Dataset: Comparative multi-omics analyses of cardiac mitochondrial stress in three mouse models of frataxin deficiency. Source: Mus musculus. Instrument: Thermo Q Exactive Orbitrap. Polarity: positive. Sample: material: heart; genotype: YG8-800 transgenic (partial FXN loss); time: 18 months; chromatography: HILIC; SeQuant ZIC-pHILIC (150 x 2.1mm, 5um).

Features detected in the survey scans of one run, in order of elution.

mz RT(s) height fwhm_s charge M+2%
435.127 695 2.2e5 10 - -
361.058 695 1.7e5 13 - -
310.056 695 1.7e5 10 - -
138.066 695 1.1e5 58 - -
527.158 695 1.0e5 24 - -
374.036 695 9.6e4 13 - -
195.088 695 8.6e4 21 - -
370.003 695 6.9e4 12 - -
179.064 695 6.5e4 60 - -
436.140 695 6.0e4 10 - -
318.177 695 5.3e4 12 - -
164.143 695 5.0e4 40 - -
347.228 697 3.8e5 11 1 -
250.051 697 3.2e5 31 - -
317.095 697 1.2e5 13 - -
208.064 697 9.2e4 11 - -
332.038 697 7.3e4 6 - -
354.284 697 6.2e4 10 - -
233.051 697 4.9e4 12 - -
184.090 697 4.2e4 28 - -
652.228 697 4.0e4 10 - -
386.191 697 3.9e4 13 - -
207.998 697 3.7e4 14 - -
464.135 697 3.7e4 11 - -
172.169 697 3.6e4 30 - -
341.053 697 2.9e4 10 - -
274.068 698 2.1e5 11 - -
296.050 698 1.2e5 9 - -
169.058 698 7.4e4 24 - -
193.028 698 5.6e4 13 - -
214.006 698 4.2e4 7 - -
309.058 698 3.6e4 8 - -
348.047 698 3.4e4 12 - -
373.321 698 3.0e4 12 - -
144.066 699 1.5e5 11 - -
186.034 699 9.4e4 90 - -
512.100 699 3.9e4 11 - -
160.097 699 3.6e4 355 - -
186.016 699 3.5e4 6 - -
361.074 699 3.5e4 9 - -
296.085 699 3.1e4 6 - -
252.048 699 2.6e4 19 - -
442.185 700 2.2e5 11 1 -
204.134 700 1.9e5 13 - -
319.119 700 1.4e5 17 2 -
206.653 700 1.0e5 25 - -
117.066 700 8.1e4 32 - -
288.119 700 7.2e4 24 - -
187.108 700 6.4e4 67 - -
89.071 700 4.7e4 46 - -
246.119 700 3.8e4 11 - -
201.087 700 3.6e4 10 - -
373.207 700 2.8e4 6 - -
141.102 700 2.7e4 48 - -
184.097 700 2.6e4 19 - -
306.129 700 2.4e4 15 - -
347.043 702 3.7e4 5 - -
208.075 702 2.9e4 59 - -
533.078 702 2.5e4 8 - -
511.096 703 2.0e5 12 - -
790.104 703 9.6e4 15 1 -
273.119 703 3.5e4 11 - -
254.069 704 1.6e5 11 - -
132.082 704 1.2e5 13 - -
343.164 704 9.7e4 6 - -
560.161 704 8.9e4 34 - -
134.081 704 8.0e4 10 - -
637.135 704 6.7e4 33 - -
292.203 704 4.2e4 64 - -
193.982 704 3.4e4 10 - -
154.086 704 3.3e4 58 - -
358.163 704 3.2e4 9 - -
285.119 705 1.1e5 13 - -
132.071 705 6.2e4 22 - -
289.051 705 4.4e4 8 - -
175.071 705 4.2e4 10 - -
276.051 705 4.0e4 9 - -
291.069 705 3.0e4 6 - -
88.039 707 3.5e5 9 - -
116.034 707 3.0e5 9 - -
157.061 707 1.0e5 10 - -
271.103 707 9.1e4 28 - -
115.050 707 3.6e4 53 - -
311.033 707 3.2e4 6 - -
262.139 708 1.0e5 12 - -
333.028 708 7.1e4 8 - -
74.024 708 7.1e4 10 - -
311.983 708 5.6e4 10 - -
156.026 708 4.5e4 5 - -
290.001 708 4.2e4 5 - -
197.990 708 3.6e4 9 - -
328.125 708 3.1e4 18 - -
136.057 708 2.9e4 23 - -
284.121 708 2.9e4 10 - -
156.138 708 2.8e4 386 - -
318.202 709 1.2e5 13 1 -
156.964 709 1.1e5 12 - -
128.018 709 6.0e4 14 - -
255.058 709 4.2e4 10 - -
199.990 709 3.8e4 14 - -
234.941 709 2.8e4 9 - -
344.052 709 2.4e4 10 - -
306.093 710 1.1e5 12 - -
219.097 710 9.9e4 20 - -
275.135 710 9.6e4 10 - -
218.124 710 5.6e4 12 - -
106.086 710 4.2e4 47 - -
233.077 710 3.4e4 10 - -
241.079 710 2.6e4 8 - -
408.090 710 2.4e4 8 - -
167.093 712 8.1e4 53 - -
522.202 712 6.3e4 23 - -
249.108 712 5.8e4 9 - -
247.129 712 4.6e4 12 - -
92.070 712 4.1e4 30 - -
173.092 712 3.4e4 21 - -
218.113 712 3.1e4 34 - -
177.102 713 8.3e4 42 - -
199.044 713 7.1e4 9 - -
190.071 713 3.6e4 21 - -
178.946 713 3.1e4 8 - -
147.113 713 3.0e4 18 - -
332.156 713 3.0e4 10 - -
275.052 714 3.4e5 10 1 -
190.118 714 1.8e5 10 - -
160.075 714 1.5e5 48 - -
144.102 714 1.5e5 13 - -
151.086 714 1.2e5 24 - -
256.092 714 1.1e5 10 - -
261.121 714 9.7e4 15 - -
297.034 714 8.5e4 9 - -
319.016 714 7.1e4 8 - -
271.045 714 6.0e4 12 - -
393.297 714 5.1e4 14 - -
203.052 714 4.7e4 8 - -
128.082 714 4.4e4 32 - -
212.053 714 3.5e4 12 - -
284.098 714 3.0e4 26 - -
216.066 714 2.9e4 22 - -
104.992 714 2.6e4 21 - -
222.055 714 2.6e4 62 - -
276.155 716 1.0e5 12 - -
128.953 716 8.8e4 10 - -
177.087 716 6.2e4 14 - -
289.161 716 5.6e4 9 - -
405.199 716 5.3e4 21 - -
263.061 716 2.9e4 9 - -
319.161 716 2.7e4 9 - -
247.140 717 3.9e5 10 1 8
260.196 717 1.2e5 15 - -
205.118 717 5.8e4 10 - -
165.066 717 3.6e4 42 - -
261.155 717 2.4e4 8 - -
290.145 718 1.4e5 9 - -
170.081 718 3.3e4 10 - -
232.036 718 3.0e4 20 - -
88.050 718 2.7e4 46 - -
216.985 720 2.5e5 10 - -
304.161 720 8.3e4 10 - -
542.067 720 6.1e4 19 - -
238.966 720 3.8e4 10 - -
332.095 720 3.6e4 10 - -
147.055 720 3.2e4 46 - -
294.962 720 3.0e4 5 - -
278.080 720 2.9e4 10 - -
262.092 720 2.7e4 12 - -
157.170 720 2.5e4 17 - -
133.074 721 1.7e5 6 - -
335.134 721 1.2e5 11 1 -
326.101 721 7.4e4 11 - -
128.018 721 4.9e4 9 - -
284.085 721 4.5e4 13 - -
185.990 721 4.3e4 8 - -
232.958 721 2.8e4 9 - -
96.064 721 2.8e4 172 - -
136.087 721 2.4e4 26 - -
280.102 722 6.8e4 13 - -
190.097 722 6.5e4 36 - -
272.980 722 6.4e4 18 - -
358.003 722 5.6e4 14 - -
302.063 722 4.2e4 14 - -
410.980 722 2.8e4 5 - -
443.059 722 2.4e4 6 - -
205.035 723 6.8e4 15 - -
470.143 723 6.3e4 14 - -
268.103 723 5.9e4 26 - -
132.065 723 3.8e4 46 - -
173.011 723 3.3e4 10 - -
282.035 723 3.3e4 8 - -
262.103 725 2.6e5 10 1 -
146.980 725 1.5e5 49 - -
164.008 725 1.5e5 16 - -
530.017 725 6.9e4 11 - -
130.097 725 4.7e4 53 - -
477.041 725 4.1e4 10 - -
277.139 725 3.9e4 11 - -
252.072 725 3.6e4 9 - -
186.087 725 3.6e4 44 - -
102.066 725 3.5e4 194 - -
305.027 725 3.3e4 9 - -
274.092 725 2.9e4 8 - -
220.003 725 2.6e4 18 - -
319.124 725 2.4e4 6 - -
276.119 726 3.4e5 11 1 -
336.021 726 2.5e5 11 - -
283.045 726 2.4e5 9 - -
388.998 726 1.7e5 15 - -
260.053 726 1.6e5 9 - -
234.086 726 8.3e4 18 - -
257.000 726 6.6e4 15 - -
455.059 726 5.9e4 9 - -
405.001 726 4.5e4 11 - -
374.006 726 3.6e4 13 - -
421.076 726 3.6e4 10 - -
368.992 726 3.2e4 11 - -
702.030 726 2.8e4 8 - -
284.053 726 2.5e4 15 - -
84.057 726 2.5e4 37 - -
214.047 727 2.8e5 9 - -
508.035 727 1.8e5 10 - -
561.012 727 1.3e5 11 - -
486.053 727 1.1e5 9 - -
353.113 727 1.0e5 13 - -
539.031 727 9.9e4 9 - -
470.047 727 9.3e4 15 - -
406.090 727 8.7e4 15 - -
509.998 727 8.1e4 8 - -
353.020 727 7.9e4 10 - -
450.127 727 7.6e4 16 - -
375.002 727 6.3e4 11 - -
368.980 727 6.3e4 6 - -
223.074 727 6.1e4 10 - -
210.977 727 5.8e4 11 - -
380.111 727 5.8e4 9 - -
527.076 727 5.7e4 15 - -
320.073 727 4.8e4 10 - -
156.065 727 4.8e4 13 - -
680.050 727 3.7e4 8 - -
327.023 727 3.5e4 8 - -
475.160 727 3.5e4 10 - -
531.980 727 3.4e4 8 - -
308.109 727 3.3e4 23 - -
562.974 727 3.2e4 6 - -
412.943 727 2.7e4 14 - -
212.081 727 2.4e4 14 - -
191.066 728 1.2e5 15 - -
390.962 728 1.1e5 9 - -
250.998 728 1.1e5 11 - -
517.048 728 9.5e4 8 - -
276.084 728 6.5e4 10 - -
174.076 728 5.2e4 11 - -
235.092 728 5.2e4 15 - -
247.047 728 5.0e4 46 - -
116.011 728 4.9e4 10 - -
540.991 728 4.4e4 6 - -
426.982 728 3.8e4 14 - -
253.008 728 3.7e4 10 - -
155.010 728 3.6e4 10 - -
322.025 728 3.4e4 11 - -
480.104 728 3.1e4 8 - -
176.961 728 2.5e4 13 - -
205.082 730 1.1e5 25 - -
212.104 730 7.7e4 18 - -
187.071 730 4.2e4 11 - -
732.092 730 4.0e4 6 - -
771.166 730 3.2e4 9 - -
144.031 730 3.1e4 14 - -
267.097 730 2.8e4 10 - -
333.086 730 2.4e4 37 - -
222.112 730 2.4e4 143 - -
381.100 731 2.7e5 11 1 -
376.144 731 1.1e5 13 - -
269.074 731 8.2e4 9 - -
508.170 731 7.6e4 16 - -
359.118 731 6.0e4 10 - -
701.097 731 4.7e4 10 - -
267.023 731 3.0e4 9 - -
187.126 731 2.5e4 44 - -
582.060 732 9.5e4 11 - -
179.055 732 4.2e4 11 - -
754.073 732 2.6e4 9 - -
191.010 732 2.5e4 8 - -
190.107 733 3.5e5 275 1 -
176.055 733 8.1e4 10 - -
126.066 733 6.9e4 430 - -
384.056 733 5.7e4 10 - -
497.056 733 4.4e4 9 - -
209.021 733 3.2e4 8 - -
126.074 733 3.0e4 332 - -
397.074 733 2.5e4 8 - -
184.027 735 1.0e5 11 - -
406.038 735 8.4e4 9 - -
600.050 735 5.3e4 16 - -
622.032 735 5.2e4 9 - -
315.158 735 5.0e4 29 - -
198.037 735 4.5e4 6 - -
315.079 736 9.9e4 9 - -
353.061 736 7.5e4 13 - -
315.058 736 4.8e4 10 - -
309.165 736 3.0e4 15 - -
337.171 736 2.8e4 8 - -
375.043 736 2.6e4 5 - -
234.025 737 2.0e5 9 - -
250.092 737 1.5e5 11 - -
216.014 737 7.1e4 9 - -
347.024 737 5.6e4 10 - -
327.028 737 5.2e4 11 - -
237.996 737 3.2e4 5 - -
173.071 737 3.0e4 37 - -
205.154 739 2.0e5 14 - -
536.078 739 5.6e4 7 - -
445.060 739 4.2e4 6 - -
383.084 739 3.3e4 11 - -
97.027 739 3.0e4 15 - -
591.037 739 2.8e4 9 - -
519.126 739 2.6e4 10 - -
365.207 739 2.4e4 9 - -
423.078 740 1.8e5 7 - -
661.054 740 1.1e5 10 - -
213.040 740 8.5e4 10 - -
290.020 740 6.0e4 10 - -
195.016 740 4.9e4 9 - -
285.120 740 3.6e4 11 - -
850.107 740 3.5e4 5 - -
210.076 740 2.5e4 11 - -
423.130 741 3.5e5 10 1 -
257.089 741 3.0e5 15 1 -
293.097 741 2.1e5 10 - -
342.069 741 1.2e5 11 - -
159.113 741 4.1e4 38 - -
229.154 742 2.1e5 5 - -
104.107 742 1.5e5 5 - -
160.133 742 1.4e5 5 - -
343.164 742 1.3e5 5 - -
322.073 742 1.2e5 11 - -
639.123 743 2.9e5 16 1 -
258.110 743 1.3e5 7 - -
389.131 743 1.1e5 12 - -
752.071 743 1.0e5 10 1 -
569.055 743 9.2e4 21 1 -
732.076 743 7.6e4 9 - -
553.051 743 6.9e4 12 - -
383.217 743 5.7e4 42 - -
107.007 743 5.6e4 15 - -
400.243 743 5.1e4 58 - -
759.221 743 3.6e4 39 1 -
684.254 743 3.6e4 23 - -
225.196 743 3.3e4 384 - -
684.118 743 2.7e4 9 - -
165.102 743 2.4e4 19 - -
615.154 745 1.2e5 12 1 -
510.027 745 1.1e5 14 - -
213.094 745 7.7e4 31 - -
97.028 745 4.1e4 14 - -
332.185 745 2.8e4 52 - -
452.022 745 2.7e4 21 - -
491.032 746 1.1e5 16 1 -
263.087 746 2.8e4 10 - -
428.012 747 1.5e5 15 - -
212.087 747 1.3e5 22 - -
212.085 747 1.1e5 31 - -
262.068 747 1.0e5 10 - -
672.071 747 5.9e4 11 - -
427.989 747 4.1e4 11 - -
95.006 747 4.0e4 11 - -
668.078 747 3.9e4 12 - -
338.076 747 3.9e4 10 - -
163.075 747 2.8e4 372 - -
877.047 748 2.1e5 16 1 -
267.171 748 9.0e4 410 - -
506.013 748 7.9e4 20 - -
237.054 748 3.8e4 9 - -
251.185 748 3.4e4 387 - -
511.028 748 3.1e4 12 - -
286.068 748 2.6e4 9 - -
255.064 750 9.4e4 11 - -
335.073 750 8.6e4 10 - -
382.101 750 3.8e4 16 - -
155.118 750 3.0e4 62 - -
227.115 750 2.7e4 11 - -
273.147 751 9.8e4 14 - -
386.231 751 5.4e4 14 - -
465.991 751 5.2e4 26 - -
758.220 751 3.6e4 40 - -
300.191 751 3.0e4 14 - -
281.099 751 2.8e4 29 - -
130.122 751 2.7e4 20 - -
183.061 751 2.6e4 21 - -
164.056 752 2.8e5 14 - -
625.115 752 1.8e5 11 1 -
347.149 752 1.6e5 14 - -
874.096 752 7.5e4 11 - -
422.036 752 5.4e4 12 - -
136.067 752 5.1e4 25 - -
484.275 752 4.2e4 14 - -
405.009 752 3.6e4 10 - -
632.147 752 2.5e4 10 - -
242.642 753 3.0e5 14 2 -
458.181 753 2.9e5 14 1 -
472.000 753 1.4e5 20 - -
